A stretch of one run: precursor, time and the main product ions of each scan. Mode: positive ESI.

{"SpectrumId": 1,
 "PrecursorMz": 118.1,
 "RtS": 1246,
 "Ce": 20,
 "mz": [118.1],
 "rel": [100]}

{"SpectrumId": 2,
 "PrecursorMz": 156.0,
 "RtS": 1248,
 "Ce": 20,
 "mz": [99.0],
 "rel": [100]}

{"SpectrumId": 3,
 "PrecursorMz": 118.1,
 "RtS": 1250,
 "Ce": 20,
 "mz": [118.1],
 "rel": [100]}

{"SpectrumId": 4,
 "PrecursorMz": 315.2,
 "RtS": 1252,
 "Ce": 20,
 "mz": [315.2],
 "rel": [100]}

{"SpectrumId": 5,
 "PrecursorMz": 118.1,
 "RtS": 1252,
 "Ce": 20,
 "mz": [118.1],
 "rel": [100]}

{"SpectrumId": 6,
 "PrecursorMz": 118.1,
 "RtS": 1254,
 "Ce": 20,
 "mz": [118.1],
 "rel": [100]}

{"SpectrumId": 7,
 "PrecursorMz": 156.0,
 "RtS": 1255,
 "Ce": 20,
 "mz": [99.0],
 "rel": [100]}

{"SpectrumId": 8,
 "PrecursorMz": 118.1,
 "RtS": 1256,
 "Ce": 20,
 "mz": [118.1],
 "rel": [100]}

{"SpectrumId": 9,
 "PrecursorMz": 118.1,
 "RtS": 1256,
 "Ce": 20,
 "mz": [118.1],
 "rel": [100]}

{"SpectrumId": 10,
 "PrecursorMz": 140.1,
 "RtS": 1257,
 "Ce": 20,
 "mz": [83.0],
 "rel": [100]}

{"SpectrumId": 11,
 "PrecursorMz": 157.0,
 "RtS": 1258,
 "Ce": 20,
 "mz": [99.0],
 "rel": [100]}

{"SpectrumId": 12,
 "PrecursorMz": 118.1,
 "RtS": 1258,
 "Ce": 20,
 "mz": [118.1],
 "rel": [100]}

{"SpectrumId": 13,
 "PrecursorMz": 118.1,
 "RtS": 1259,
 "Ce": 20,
 "mz": [118.1],
 "rel": [100]}

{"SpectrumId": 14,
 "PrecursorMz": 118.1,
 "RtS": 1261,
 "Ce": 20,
 "mz": [118.1],
 "rel": [100]}

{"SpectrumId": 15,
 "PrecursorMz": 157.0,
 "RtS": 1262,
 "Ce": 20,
 "mz": [99.0],
 "rel": [100]}

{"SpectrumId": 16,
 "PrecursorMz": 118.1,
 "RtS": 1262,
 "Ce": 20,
 "mz": [118.1],
 "rel": [100]}

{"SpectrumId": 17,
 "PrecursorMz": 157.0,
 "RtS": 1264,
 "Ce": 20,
 "mz": [99.0],
 "rel": [100]}

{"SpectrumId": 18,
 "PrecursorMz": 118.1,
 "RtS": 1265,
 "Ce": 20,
 "mz": [118.1],
 "rel": [100]}

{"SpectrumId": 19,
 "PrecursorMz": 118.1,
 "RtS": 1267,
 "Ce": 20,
 "mz": [118.1],
 "rel": [100]}

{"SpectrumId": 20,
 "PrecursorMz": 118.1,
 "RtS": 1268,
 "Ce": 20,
 "mz": [118.1],
 "rel": [100]}

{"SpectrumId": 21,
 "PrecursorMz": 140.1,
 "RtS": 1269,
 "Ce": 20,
 "mz": [83.0],
 "rel": [100]}

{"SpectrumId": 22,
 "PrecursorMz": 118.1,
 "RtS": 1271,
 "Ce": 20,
 "mz": [118.1],
 "rel": [100]}

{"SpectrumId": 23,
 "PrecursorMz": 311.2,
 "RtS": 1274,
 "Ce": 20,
 "mz": [311.2],
 "rel": [100]}

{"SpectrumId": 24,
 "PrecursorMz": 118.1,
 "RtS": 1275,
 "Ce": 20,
 "mz": [118.1],
 "rel": [100]}

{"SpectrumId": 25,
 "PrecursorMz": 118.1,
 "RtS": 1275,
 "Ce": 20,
 "mz": [118.1],
 "rel": [100]}

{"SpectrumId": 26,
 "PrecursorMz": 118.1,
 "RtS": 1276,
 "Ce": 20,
 "mz": [118.1],
 "rel": [100]}

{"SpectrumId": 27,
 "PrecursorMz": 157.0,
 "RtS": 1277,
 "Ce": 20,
 "mz": [99.0],
 "rel": [100]}

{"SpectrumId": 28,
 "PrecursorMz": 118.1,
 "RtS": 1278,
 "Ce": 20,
 "mz": [118.1],
 "rel": [100]}

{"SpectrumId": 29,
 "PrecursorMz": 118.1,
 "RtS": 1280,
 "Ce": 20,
 "mz": [118.1],
 "rel": [100]}

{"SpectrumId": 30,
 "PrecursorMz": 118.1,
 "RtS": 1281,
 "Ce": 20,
 "mz": [118.1],
 "rel": [100]}

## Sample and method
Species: Homo sapiens
MS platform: Bruker Impact II QqTOF
Sample: method: HILIC; SeQuant ZIC-pHILIC Column; Bruker Impact II QqTOF; material: serum; clinical group: compensated NAFLD-related cirrhosis; chromatography: HILIC; SeQuant ZIC-pHILIC Column
Data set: Cirrhosis-related metabolomics study
